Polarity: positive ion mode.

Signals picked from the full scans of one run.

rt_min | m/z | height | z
6.49 | 145.926 | 1.0e1 | -
6.51 | 236.943 | 1.1e1 | -
6.52 | 143.959 | 1.2e1 | -
6.55 | 114.970 | 1.0e1 | -
6.57 | 154.994 | 1.7e1 | -
6.58 | 154.989 | 1.3e1 | -
6.59 | 141.958 | 4.3e1 | -
6.59 | 111.518 | 1.2e1 | -
6.60 | 145.933 | 2.1e1 | -
6.60 | 169.978 | 1.9e1 | -
6.61 | 171.997 | 1.4e1 | -
6.61 | 159.961 | 1.3e1 | -
6.62 | 149.952 | 9.1e0 | -
6.63 | 186.957 | 4.6e1 | -
6.63 | 111.521 | 1.0e1 | -
6.65 | 115.963 | 1.5e1 | -
6.69 | 156.963 | 1.3e1 | -
6.71 | 171.995 | 1.2e1 | -
6.72 | 141.960 | 4.1e1 | -
6.72 | 111.985 | 2.0e1 | -
6.72 | 112.959 | 1.6e1 | -
6.72 | 114.972 | 1.3e1 | -
6.78 | 139.991 | 1.2e1 | -
6.83 | 128.950 | 5.4e1 | -
6.83 | 115.966 | 2.1e1 | -
6.87 | 100.510 | 1.5e1 | -
6.87 | 156.967 | 1.2e1 | -
6.88 | 145.926 | 9.3e0 | -
6.89 | 112.956 | 1.0e1 | -
6.90 | 171.995 | 1.3e1 | -
6.90 | 111.521 | 1.3e1 | -
6.91 | 186.959 | 4.5e1 | -
6.91 | 117.964 | 9.1e0 | -
6.91 | 114.961 | 9.1e0 | -
6.93 | 156.970 | 1.3e1 | -
6.93 | 115.965 | 2.0e1 | -
6.94 | 241.882 | 1.3e1 | -
6.95 | 111.986 | 2.3e1 | -
6.97 | 169.984 | 1.7e1 | -
7.04 | 497.135 | 4.4e1 | 1
7.04 | 111.521 | 1.0e1 | -
7.09 | 330.066 | 1.7e1 | -
7.09 | 159.967 | 1.4e1 | -
7.12 | 528.149 | 5.2e1 | -
7.12 | 549.122 | 2.2e1 | -
7.14 | 301.066 | 1.9e1 | -
7.15 | 139.993 | 1.3e1 | -
7.15 | 712.366 | 3.0e1 | -
7.17 | 149.132 | 4.7e1 | -
7.17 | 385.150 | 4.5e1 | -
7.17 | 257.187 | 2.3e1 | -
7.18 | 713.367 | 4.6e1 | -
7.18 | 307.087 | 3.1e1 | -
7.18 | 177.126 | 2.6e1 | -
7.18 | 257.191 | 2.1e1 | -
7.18 | 159.119 | 2.0e1 | -
7.18 | 346.260 | 2.0e1 | -
7.18 | 135.115 | 1.7e1 | -
7.18 | 361.269 | 1.5e1 | -
7.18 | 239.185 | 1.3e1 | -
7.18 | 603.423 | 1.1e1 | -
7.18 | 107.086 | 9.1e0 | -
7.19 | 111.980 | 2.4e1 | -
7.20 | 111.517 | 1.1e1 | -
7.20 | 527.140 | 9.1e0 | -
7.21 | 241.882 | 1.4e1 | -
7.22 | 154.992 | 1.7e1 | -
7.23 | 497.144 | 3.1e1 | -
7.25 | 145.933 | 1.7e1 | -
7.26 | 111.985 | 2.6e1 | -
7.27 | 143.960 | 1.4e1 | -
7.27 | 258.884 | 9.1e0 | -
7.29 | 141.960 | 4.7e1 | -
7.29 | 171.998 | 1.2e1 | -
7.31 | 111.519 | 1.2e1 | -
7.31 | 115.966 | 1.8e1 | -
7.34 | 114.975 | 1.1e1 | -
7.34 | 158.004 | 1.0e1 | -
7.38 | 154.989 | 1.5e1 | -
7.40 | 186.956 | 4.7e1 | -
7.41 | 143.958 | 1.2e1 | -
7.42 | 159.964 | 1.1e1 | -
7.42 | 169.981 | 1.5e1 | -
7.42 | 127.036 | 1.4e1 | -
7.42 | 156.968 | 1.2e1 | -
7.43 | 112.015 | 3.8e1 | -
7.43 | 401.177 | 3.6e1 | -
7.43 | 396.222 | 2.2e1 | -
7.44 | 115.965 | 1.8e1 | -
7.44 | 241.888 | 1.1e1 | -
7.44 | 433.112 | 1.1e1 | -
7.45 | 141.961 | 3.7e1 | -
7.46 | 117.967 | 1.2e1 | -
7.46 | 236.938 | 1.1e1 | -
7.48 | 114.967 | 1.3e1 | -
7.52 | 110.017 | 2.6e1 | -
7.52 | 112.959 | 1.8e1 | -
7.53 | 165.129 | 3.5e1 | -
7.53 | 141.959 | 4.2e1 | -
7.53 | 323.083 | 1.7e1 | -
7.53 | 171.992 | 1.2e1 | -
7.54 | 147.118 | 2.2e1 | -
7.55 | 612.292 | 1.4e1 | -
7.55 | 159.964 | 1.4e1 | -
7.56 | 241.883 | 1.5e1 | -
7.58 | 267.067 | 2.4e1 | -
7.59 | 139.988 | 1.6e1 | -
7.59 | 169.980 | 1.5e1 | -
7.60 | 133.099 | 1.8e1 | -
7.61 | 387.168 | 4.8e1 | -
7.61 | 278.212 | 4.5e1 | -
7.61 | 376.304 | 4.2e1 | -
7.61 | 151.107 | 1.3e1 | -
7.61 | 507.368 | 1.2e1 | -
7.61 | 301.256 | 1.0e1 | -
7.62 | 149.131 | 5.5e1 | -
7.62 | 717.399 | 5.1e1 | -
7.62 | 362.293 | 3.0e1 | -
7.62 | 159.116 | 2.9e1 | -
7.62 | 182.985 | 1.3e1 | -
7.64 | 426.174 | 1.3e1 | -
7.64 | 236.939 | 1.3e1 | -
7.66 | 280.091 | 1.3e1 | -
7.67 | 154.990 | 1.6e1 | -
7.67 | 184.983 | 1.0e1 | -
7.69 | 271.080 | 4.6e1 | -
7.70 | 180.149 | 3.8e1 | -
7.70 | 111.981 | 2.9e1 | -
7.70 | 485.238 | 3.1e1 | -
7.70 | 119.087 | 2.3e1 | -
7.70 | 135.114 | 2.3e1 | -
7.70 | 749.300 | 1.3e1 | -
7.70 | 121.098 | 1.3e1 | -
7.71 | 237.147 | 4.7e1 | -
7.71 | 133.102 | 2.3e1 | -
7.71 | 111.986 | 2.0e1 | -
7.71 | 310.100 | 1.8e1 | -
7.71 | 182.992 | 1.2e1 | -
7.71 | 227.125 | 1.1e1 | -
7.71 | 105.071 | 1.1e1 | -
7.72 | 273.080 | 2.6e1 | -
7.72 | 277.089 | 9.1e0 | -
7.75 | 184.991 | 1.2e1 | -
7.76 | 159.962 | 1.7e1 | -
7.77 | 117.960 | 9.3e0 | -
7.78 | 126.962 | 9.1e0 | -
7.80 | 141.962 | 4.8e1 | -
7.80 | 111.519 | 1.3e1 | -
7.80 | 158.005 | 1.2e1 | -
7.80 | 112.014 | 3.1e1 | -
7.80 | 169.978 | 1.8e1 | -
7.80 | 100.509 | 1.4e1 | -
7.80 | 161.129 | 1.2e1 | -
7.81 | 110.017 | 2.6e1 | -
7.82 | 186.957 | 4.8e1 | -
7.83 | 114.973 | 9.5e0 | -
7.86 | 241.885 | 1.3e1 | -
7.88 | 143.961 | 9.5e0 | -
7.89 | 171.993 | 1.6e1 | -
7.89 | 154.985 | 1.6e1 | -
7.90 | 139.990 | 1.6e1 | -
7.91 | 115.965 | 2.0e1 | -
7.91 | 114.968 | 1.3e1 | -
7.93 | 169.977 | 1.3e1 | -
7.94 | 513.292 | 1.1e1 | -
7.95 | 602.364 | 1.0e1 | -
7.97 | 186.960 | 4.9e1 | -
7.97 | 639.242 | 4.2e1 | -
7.97 | 531.292 | 3.1e1 | -
7.97 | 505.279 | 1.3e1 | -
7.97 | 301.256 | 4.2e1 | -
7.98 | 607.309 | 3.8e1 | -
7.98 | 637.227 | 1.0e1 | -
7.99 | 111.983 | 2.1e1 | -
7.99 | 547.285 | 1.3e1 | -
8.00 | 299.238 | 1.8e1 | -
8.02 | 485.291 | 1.0e1 | -
8.02 | 186.956 | 4.8e1 | -
8.02 | 158.004 | 1.1e1 | -
8.02 | 111.519 | 1.0e1 | -
8.03 | 112.958 | 1.7e1 | -
8.03 | 139.985 | 1.6e1 | -
8.03 | 171.997 | 1.2e1 | -
8.04 | 111.985 | 2.7e1 | -
8.04 | 159.965 | 1.6e1 | -
8.08 | 156.966 | 1.5e1 | -
8.08 | 258.881 | 1.2e1 | -
8.10 | 301.253 | 1.3e1 | -
8.11 | 112.969 | 1.3e1 | -
8.12 | 111.519 | 1.5e1 | -
8.13 | 100.507 | 1.9e1 | -
8.13 | 158.008 | 9.1e0 | -
8.14 | 169.981 | 1.4e1 | -
8.17 | 156.967 | 1.6e1 | -
8.17 | 171.993 | 1.3e1 | -
8.18 | 143.963 | 1.1e1 | -
8.19 | 110.018 | 2.5e1 | -
8.20 | 141.960 | 4.5e1 | -
8.22 | 115.966 | 2.5e1 | -
8.23 | 117.938 | 9.1e0 | -
8.24 | 139.989 | 2.0e1 | -
8.24 | 114.969 | 1.1e1 | -
8.24 | 154.990 | 2.1e1 | -
8.28 | 111.984 | 2.4e1 | -
8.29 | 169.978 | 2.0e1 | -
8.30 | 156.974 | 1.0e1 | -
8.30 | 139.026 | 1.3e1 | -
8.31 | 303.885 | 1.0e1 | -
8.32 | 143.955 | 1.6e1 | -
8.32 | 111.519 | 1.1e1 | -
8.32 | 114.964 | 1.1e1 | -
8.34 | 171.994 | 1.4e1 | -
8.35 | 241.884 | 2.0e1 | -
8.37 | 186.959 | 5.3e1 | -
8.38 | 113.014 | 1.0e1 | -
8.40 | 114.974 | 1.0e1 | -
8.41 | 141.961 | 4.2e1 | -
8.43 | 115.966 | 2.3e1 | -
8.43 | 171.992 | 1.7e1 | -
8.45 | 139.991 | 1.8e1 | -
8.46 | 154.984 | 1.5e1 | -
8.47 | 128.952 | 5.3e1 | -
8.48 | 169.979 | 1.7e1 | -
8.48 | 139.988 | 1.6e1 | -
8.49 | 100.507 | 2.4e1 | -
8.50 | 117.961 | 1.0e1 | -
8.51 | 111.980 | 2.6e1 | -
8.55 | 154.991 | 2.0e1 | -
8.56 | 111.984 | 2.3e1 | -
8.56 | 184.985 | 1.3e1 | -
8.57 | 112.959 | 1.5e1 | -
8.57 | 143.957 | 1.5e1 | -
8.57 | 111.519 | 1.4e1 | -
8.60 | 141.960 | 3.7e1 | -
8.61 | 112.962 | 1.3e1 | -
8.63 | 139.989 | 2.2e1 | -
8.63 | 186.958 | 4.7e1 | -
8.68 | 241.881 | 1.3e1 | -
8.68 | 113.014 | 9.8e0 | -
8.68 | 265.107 | 2.3e1 | -
8.70 | 100.510 | 1.6e1 | -
8.71 | 111.521 | 1.4e1 | -
8.73 | 117.955 | 1.2e1 | -
8.74 | 145.931 | 1.8e1 | -
8.75 | 156.964 | 1.2e1 | -
8.75 | 101.068 | 1.0e1 | -
8.79 | 114.967 | 1.2e1 | -
8.81 | 182.984 | 1.1e1 | -
8.83 | 141.959 | 3.8e1 | -
8.84 | 154.991 | 1.6e1 | -
8.85 | 145.933 | 1.4e1 | -
8.85 | 143.961 | 1.2e1 | -
8.86 | 115.964 | 2.1e1 | -
8.90 | 186.957 | 4.8e1 | -
8.90 | 171.995 | 1.6e1 | -
8.92 | 158.005 | 1.3e1 | -
8.93 | 111.983 | 2.5e1 | -
8.95 | 275.198 | 1.4e1 | -
8.97 | 113.014 | 9.7e0 | -
8.98 | 100.011 | 1.0e1 | -
9.00 | 154.989 | 1.5e1 | -
9.00 | 112.958 | 1.5e1 | -
9.01 | 241.888 | 1.7e1 | -
9.01 | 159.963 | 1.3e1 | -
9.01 | 128.951 | 5.2e1 | -
9.03 | 145.930 | 1.0e1 | -
9.04 | 184.988 | 1.9e1 | -
9.04 | 241.885 | 1.5e1 | -
9.04 | 113.017 | 1.0e1 | -
9.05 | 156.970 | 9.9e0 | -
9.06 | 100.508 | 1.9e1 | -
9.06 | 141.961 | 4.8e1 | 1
9.07 | 434.246 | 1.4e1 | -
9.08 | 121.062 | 2.8e1 | -
9.08 | 106.071 | 1.0e1 | -
9.09 | 466.220 | 1.9e1 | -
9.09 | 154.990 | 1.6e1 | -
9.12 | 267.118 | 3.3e1 | -
9.12 | 795.338 | 2.4e1 | -
9.12 | 369.171 | 1.3e1 | -
9.12 | 323.043 | 1.1e1 | -
9.12 | 420.229 | 9.1e0 | -
9.13 | 169.976 | 1.8e1 | -
9.13 | 288.281 | 1.6e1 | -
9.13 | 369.163 | 1.2e1 | -
9.14 | 404.205 | 3.3e1 | -
9.14 | 486.096 | 2.1e1 | -
9.14 | 281.105 | 1.6e1 | -
9.15 | 474.247 | 3.2e1 | 1
9.15 | 404.200 | 3.2e1 | -
9.15 | 121.064 | 3.2e1 | -
9.15 | 114.968 | 1.5e1 | -
9.18 | 143.959 | 1.7e1 | -
9.18 | 241.882 | 1.6e1 | -
9.21 | 110.017 | 3.4e1 | -
9.23 | 171.998 | 1.7e1 | -
9.23 | 115.966 | 2.5e1 | -
9.24 | 113.013 | 9.5e0 | -
9.25 | 171.992 | 1.1e1 | -
9.26 | 154.995 | 2.0e1 | -
9.27 | 141.962 | 3.3e1 | -
9.28 | 111.520 | 1.6e1 | -
9.28 | 112.960 | 1.7e1 | -
9.30 | 111.986 | 2.1e1 | -
9.31 | 387.181 | 1.3e1 | -
9.31 | 236.941 | 1.1e1 | -
9.31 | 140.994 | 9.6e0 | -
9.32 | 241.888 | 2.1e1 | -
9.33 | 139.989 | 2.5e1 | -
9.34 | 100.507 | 2.1e1 | -
9.34 | 154.991 | 1.6e1 | -
9.35 | 184.982 | 2.1e1 | -
9.38 | 130.968 | 4.5e1 | -
9.39 | 141.958 | 4.3e1 | -
9.39 | 153.980 | 1.2e1 | -
9.44 | 159.963 | 1.2e1 | -
9.46 | 154.988 | 2.1e1 | -
9.46 | 114.972 | 1.1e1 | -
9.47 | 111.985 | 1.7e1 | -
9.47 | 184.985 | 1.7e1 | -
9.48 | 144.978 | 9.6e0 | -
9.50 | 111.980 | 2.1e1 | -
9.50 | 143.958 | 1.8e1 | -
9.51 | 241.884 | 1.6e1 | -
9.53 | 114.965 | 9.7e0 | -
9.56 | 154.989 | 2.1e1 | -
9.56 | 258.880 | 1.1e1 | -
9.56 | 171.990 | 1.0e1 | -
9.57 | 171.996 | 1.1e1 | -
9.58 | 101.072 | 1.1e1 | -
9.58 | 100.011 | 9.1e0 | -
9.59 | 112.517 | 1.1e1 | -
9.60 | 130.010 | 9.1e0 | -
9.61 | 130.967 | 4.8e1 | -
9.61 | 258.887 | 1.1e1 | -
9.62 | 141.960 | 4.0e1 | -
9.63 | 113.016 | 1.2e1 | -
9.64 | 241.880 | 2.2e1 | -
9.64 | 112.956 | 1.2e1 | -
9.66 | 159.967 | 1.2e1 | -
9.68 | 158.007 | 9.1e0 | -
9.68 | 258.879 | 9.1e0 | -
9.69 | 112.964 | 1.7e1 | -
9.72 | 111.981 | 2.4e1 | -
9.72 | 111.520 | 2.2e1 | -
9.72 | 171.994 | 1.2e1 | -
9.72 | 145.927 | 9.3e0 | -
9.72 | 186.959 | 4.5e1 | -
9.73 | 115.965 | 2.7e1 | -
9.76 | 140.992 | 1.2e1 | -
9.77 | 154.988 | 1.5e1 | -
9.78 | 139.989 | 2.8e1 | -
9.78 | 333.204 | 9.1e0 | -
9.81 | 114.968 | 9.5e0 | -
9.83 | 183.083 | 2.1e1 | -
9.84 | 111.985 | 2.1e1 | -
9.85 | 171.995 | 1.0e1 | -
9.87 | 112.518 | 9.6e0 | -
9.89 | 186.957 | 4.4e1 | -
9.89 | 115.962 | 1.7e1 | -
9.89 | 130.967 | 4.9e1 | -
9.89 | 154.983 | 1.9e1 | -
9.89 | 100.010 | 1.2e1 | -
9.89 | 140.997 | 1.1e1 | -
9.89 | 113.015 | 1.1e1 | -
9.90 | 241.885 | 1.5e1 | -
9.92 | 165.983 | 9.5e0 | -
9.93 | 141.960 | 4.4e1 | -
9.93 | 112.954 | 1.3e1 | -
9.94 | 143.954 | 1.5e1 | -
9.98 | 115.966 | 2.0e1 | -
10.00 | 186.961 | 4.4e1 | -
10.00 | 101.073 | 1.2e1 | -
10.02 | 415.208 | 2.8e1 | -
10.05 | 139.991 | 2.5e1 | -
10.07 | 446.245 | 2.5e1 | -
10.07 | 115.963 | 1.9e1 | -
10.10 | 460.269 | 4.7e1 | -
10.11 | 141.000 | 1.2e1 | -
10.11 | 141.959 | 4.5e1 | -
10.11 | 112.515 | 1.3e1 | -
10.14 | 139.988 | 3.0e1 | -
10.16 | 186.956 | 3.7e1 | -
10.16 | 114.969 | 1.2e1 | -
10.17 | 113.014 | 1.2e1 | -
10.17 | 169.971 | 1.0e1 | -
10.19 | 141.964 | 4.2e1 | -
10.19 | 140.994 | 1.5e1 | -
10.20 | 241.885 | 1.9e1 | -
10.21 | 100.010 | 1.1e1 | -
10.22 | 165.985 | 1.0e1 | -
10.22 | 171.990 | 9.1e0 | -
10.23 | 117.956 | 1.0e1 | -
10.24 | 337.235 | 1.7e1 | -
10.25 | 169.983 | 1.5e1 | -
10.26 | 128.952 | 4.6e1 | -
10.26 | 366.138 | 1.7e1 | -
10.27 | 115.965 | 2.4e1 | -
10.28 | 700.359 | 5.2e1 | -
10.28 | 184.983 | 2.1e1 | -
